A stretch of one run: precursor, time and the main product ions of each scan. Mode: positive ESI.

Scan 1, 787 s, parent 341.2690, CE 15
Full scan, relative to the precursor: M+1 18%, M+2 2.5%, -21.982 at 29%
**major (above 25% of base peak)** 341.2676
**moderate (5-25%)** 255.1667 161.0498 168.8637 102.0844 216.8000 214.8627
**minor (below 5%)** 296.9866 106.0775 300.0739 198.0273 226.0987 338.9571 143.8627

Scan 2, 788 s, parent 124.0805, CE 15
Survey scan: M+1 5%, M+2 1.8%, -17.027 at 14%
**major (above 25% of base peak)** 107.0898 118.5638 79.0462 97.0800

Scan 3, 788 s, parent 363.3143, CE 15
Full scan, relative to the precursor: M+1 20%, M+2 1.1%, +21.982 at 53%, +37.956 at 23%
**major (above 25% of base peak)** 344.0659 159.1099 143.0421 195.1149 157.0967 197.0461 89.0516 322.1995 296.1733 325.0355 326.1650 336.2852 139.0686 203.8684

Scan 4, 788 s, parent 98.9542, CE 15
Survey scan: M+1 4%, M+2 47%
**major (above 25% of base peak)** 98.0985

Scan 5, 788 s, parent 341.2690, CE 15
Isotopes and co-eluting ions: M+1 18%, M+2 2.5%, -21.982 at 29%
**major (above 25% of base peak)** 341.2693
**moderate (5-25%)** 244.0858 67.0463 151.0633 103.0469 339.0858
**minor (below 5%)** 83.0422 325.8710 206.0087 301.0742 325.1850 123.0612 172.0780 197.8662

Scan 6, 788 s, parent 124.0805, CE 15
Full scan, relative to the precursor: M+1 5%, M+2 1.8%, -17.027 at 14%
**major (above 25% of base peak)** 110.0528 107.0538 124.0794

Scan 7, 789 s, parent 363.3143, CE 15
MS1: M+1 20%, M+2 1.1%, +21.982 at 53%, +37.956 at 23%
**major (above 25% of base peak)** 347.3162 263.1326 89.0535 213.0229 282.1125 290.1557 279.1053 299.1187 180.0356 79.0476 144.0713 145.0959 258.1384 180.1231

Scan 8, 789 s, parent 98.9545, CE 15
**major (above 25% of base peak)** 59.0901 93.9279 87.9994 57.9842 66.0081 59.9191 57.0635 61.8986 96.8791 75.0080 87.0474 95.0395 66.8926 55.9536

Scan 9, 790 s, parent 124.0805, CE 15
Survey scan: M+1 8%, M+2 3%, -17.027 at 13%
**major (above 25% of base peak)** 124.0800 70.0097 84.0742 80.0411

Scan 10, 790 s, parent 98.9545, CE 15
**major (above 25% of base peak)** 93.6309

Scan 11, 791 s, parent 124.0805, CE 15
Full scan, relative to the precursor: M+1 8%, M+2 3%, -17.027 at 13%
**major (above 25% of base peak)** 78.9135
**moderate (5-25%)** 70.0565 124.0810 117.0029

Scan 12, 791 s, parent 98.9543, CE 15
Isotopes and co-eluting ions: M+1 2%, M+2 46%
**major (above 25% of base peak)** 93.9732 94.0333 61.9863 79.9186 89.0010 96.0354 68.0646 69.0836 78.0501 86.0897 64.0677 62.9350 92.9379

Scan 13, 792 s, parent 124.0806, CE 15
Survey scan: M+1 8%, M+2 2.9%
**major (above 25% of base peak)** 124.0798 81.0382
**moderate (5-25%)** 111.0744

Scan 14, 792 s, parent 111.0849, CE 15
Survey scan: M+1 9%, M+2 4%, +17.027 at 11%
**major (above 25% of base peak)** 100.9485 111.0847 99.9414 98.9536 98.9442

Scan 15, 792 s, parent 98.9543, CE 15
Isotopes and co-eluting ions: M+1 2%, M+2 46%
**major (above 25% of base peak)** 83.1330

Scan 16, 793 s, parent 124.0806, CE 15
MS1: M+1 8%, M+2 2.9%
**major (above 25% of base peak)** 110.0701 124.0822 57.6360

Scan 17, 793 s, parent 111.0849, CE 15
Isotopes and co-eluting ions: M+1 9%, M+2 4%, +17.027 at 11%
**major (above 25% of base peak)** 111.0838 70.0581 83.0417 84.9392

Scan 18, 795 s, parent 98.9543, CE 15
**major (above 25% of base peak)** 73.9132 70.2894 50.0939

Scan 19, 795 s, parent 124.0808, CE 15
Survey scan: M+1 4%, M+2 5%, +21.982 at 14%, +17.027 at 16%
**major (above 25% of base peak)** 110.0770 109.0673

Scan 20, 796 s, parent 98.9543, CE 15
**major (above 25% of base peak)** 70.9016

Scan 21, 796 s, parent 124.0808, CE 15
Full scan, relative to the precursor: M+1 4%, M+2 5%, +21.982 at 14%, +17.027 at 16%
**major (above 25% of base peak)** 124.0825 72.0724 65.0303
**moderate (5-25%)** 124.0771 121.8617

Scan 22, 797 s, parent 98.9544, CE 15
**major (above 25% of base peak)** 50.3567 88.8627 65.0971 62.9816 68.5270

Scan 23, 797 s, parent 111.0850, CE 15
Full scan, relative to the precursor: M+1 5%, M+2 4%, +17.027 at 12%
**major (above 25% of base peak)** 111.0836 99.9410 100.9612

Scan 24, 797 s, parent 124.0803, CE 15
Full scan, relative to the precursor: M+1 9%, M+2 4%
**major (above 25% of base peak)** 124.0820 107.0537 68.0412 112.0764

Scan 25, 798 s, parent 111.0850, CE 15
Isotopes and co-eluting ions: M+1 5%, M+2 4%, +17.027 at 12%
**major (above 25% of base peak)** 111.0850

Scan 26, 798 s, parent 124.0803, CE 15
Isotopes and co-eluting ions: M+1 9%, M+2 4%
**major (above 25% of base peak)** 124.0809
**moderate (5-25%)** 102.0391 70.0579 106.0340 83.0547

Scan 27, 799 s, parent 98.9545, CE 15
**major (above 25% of base peak)** 89.6833

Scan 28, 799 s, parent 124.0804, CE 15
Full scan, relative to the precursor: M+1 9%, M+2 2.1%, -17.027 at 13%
**major (above 25% of base peak)** 124.0839 115.1681

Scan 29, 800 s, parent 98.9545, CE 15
**major (above 25% of base peak)** 78.1852

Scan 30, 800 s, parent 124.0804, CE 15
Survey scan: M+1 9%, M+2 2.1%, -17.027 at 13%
**major (above 25% of base peak)** 124.0809 54.4670

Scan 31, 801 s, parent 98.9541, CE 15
**major (above 25% of base peak)** 66.5600 86.1596 72.3291 54.9403 59.2880

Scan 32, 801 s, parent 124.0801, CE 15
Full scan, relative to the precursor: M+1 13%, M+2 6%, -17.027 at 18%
**major (above 25% of base peak)** 124.0822
**moderate (5-25%)** 97.0688 109.0690

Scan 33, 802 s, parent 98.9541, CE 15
**major (above 25% of base peak)** 61.9785

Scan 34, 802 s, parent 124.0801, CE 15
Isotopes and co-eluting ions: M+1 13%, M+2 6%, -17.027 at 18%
**major (above 25% of base peak)** 109.0368 81.0235

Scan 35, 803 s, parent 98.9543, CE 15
**major (above 25% of base peak)** 77.9098 96.0589 85.0052 96.9717

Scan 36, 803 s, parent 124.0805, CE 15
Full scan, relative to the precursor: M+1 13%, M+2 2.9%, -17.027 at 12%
**major (above 25% of base peak)** 97.0671 95.0547 124.0798 107.0492

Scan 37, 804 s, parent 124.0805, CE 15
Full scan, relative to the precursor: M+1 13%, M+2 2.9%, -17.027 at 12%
**major (above 25% of base peak)** 124.0789
**moderate (5-25%)** 110.9029 111.1623 79.0476

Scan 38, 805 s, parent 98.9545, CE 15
**major (above 25% of base peak)** 58.6234 86.3202 59.3667 68.9389 52.0589

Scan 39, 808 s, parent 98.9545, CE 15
**major (above 25% of base peak)** 57.5092 82.0633 86.1475

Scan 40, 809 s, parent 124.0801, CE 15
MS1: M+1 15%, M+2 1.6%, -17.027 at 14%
**major (above 25% of base peak)** 124.0810 84.0726 120.9598 83.0267

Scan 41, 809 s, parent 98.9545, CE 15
**major (above 25% of base peak)** 56.3396 52.6948

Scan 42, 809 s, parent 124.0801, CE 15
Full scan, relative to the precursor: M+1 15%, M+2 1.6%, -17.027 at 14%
**major (above 25% of base peak)** 124.0801 86.9336 83.0537

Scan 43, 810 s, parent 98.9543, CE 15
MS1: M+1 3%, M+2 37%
**major (above 25% of base peak)** 94.0278 78.9525 77.8379 84.0967

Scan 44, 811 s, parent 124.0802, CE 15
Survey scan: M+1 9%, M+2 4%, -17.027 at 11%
**major (above 25% of base peak)** 104.0424 84.0745 124.0792

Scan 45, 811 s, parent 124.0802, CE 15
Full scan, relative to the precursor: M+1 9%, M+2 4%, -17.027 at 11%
**major (above 25% of base peak)** 124.0793 107.0528 111.0739 110.0906 95.0534

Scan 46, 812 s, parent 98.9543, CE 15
**major (above 25% of base peak)** 95.4864 89.5390 61.8598
**moderate (5-25%)** 61.5912 79.7341 89.6339

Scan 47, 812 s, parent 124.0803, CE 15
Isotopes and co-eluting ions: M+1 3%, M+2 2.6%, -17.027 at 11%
**major (above 25% of base peak)** 82.0429 124.0779 107.0552 110.0665 70.8821

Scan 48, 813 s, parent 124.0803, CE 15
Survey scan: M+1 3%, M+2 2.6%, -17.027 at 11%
**major (above 25% of base peak)** 84.0755 59.9223

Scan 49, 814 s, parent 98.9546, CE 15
**major (above 25% of base peak)** 50.2247 92.7871
**moderate (5-25%)** 86.3187 74.6459

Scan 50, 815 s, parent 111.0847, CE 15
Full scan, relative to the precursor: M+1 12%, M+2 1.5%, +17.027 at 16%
**major (above 25% of base peak)** 94.0598

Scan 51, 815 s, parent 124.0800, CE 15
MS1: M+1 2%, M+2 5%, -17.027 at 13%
**major (above 25% of base peak)** 124.0816 83.0537
**moderate (5-25%)** 107.0545

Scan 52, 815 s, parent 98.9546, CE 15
**major (above 25% of base peak)** 51.6525

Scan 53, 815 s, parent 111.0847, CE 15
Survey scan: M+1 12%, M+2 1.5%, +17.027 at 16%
**major (above 25% of base peak)** 97.9477 72.9289 100.9491

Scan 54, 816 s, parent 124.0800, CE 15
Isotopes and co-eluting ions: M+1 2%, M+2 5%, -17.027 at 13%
**major (above 25% of base peak)** 124.0822 124.0775
**moderate (5-25%)** 97.0426 83.0530 107.0559 95.0513

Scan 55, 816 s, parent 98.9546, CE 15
**major (above 25% of base peak)** 70.5637 62.7588 94.3833

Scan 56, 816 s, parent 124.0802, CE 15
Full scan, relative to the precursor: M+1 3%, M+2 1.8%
**major (above 25% of base peak)** 59.5382 73.0998

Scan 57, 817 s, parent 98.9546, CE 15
**major (above 25% of base peak)** 98.6324 98.6136

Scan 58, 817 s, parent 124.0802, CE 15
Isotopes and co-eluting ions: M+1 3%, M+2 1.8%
**major (above 25% of base peak)** 83.0596 111.0847 96.0473 124.0793 107.0514 109.0668

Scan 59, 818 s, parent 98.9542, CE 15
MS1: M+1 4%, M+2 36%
**major (above 25% of base peak)** 75.4032 57.4618 75.2713 75.0363 63.3953
**moderate (5-25%)** 52.7908

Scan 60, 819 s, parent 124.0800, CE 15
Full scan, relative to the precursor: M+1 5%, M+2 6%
**major (above 25% of base peak)** 111.0848 124.0799 98.0624 86.0882 83.0517

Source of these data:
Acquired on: Waters SYNAPT G2-S
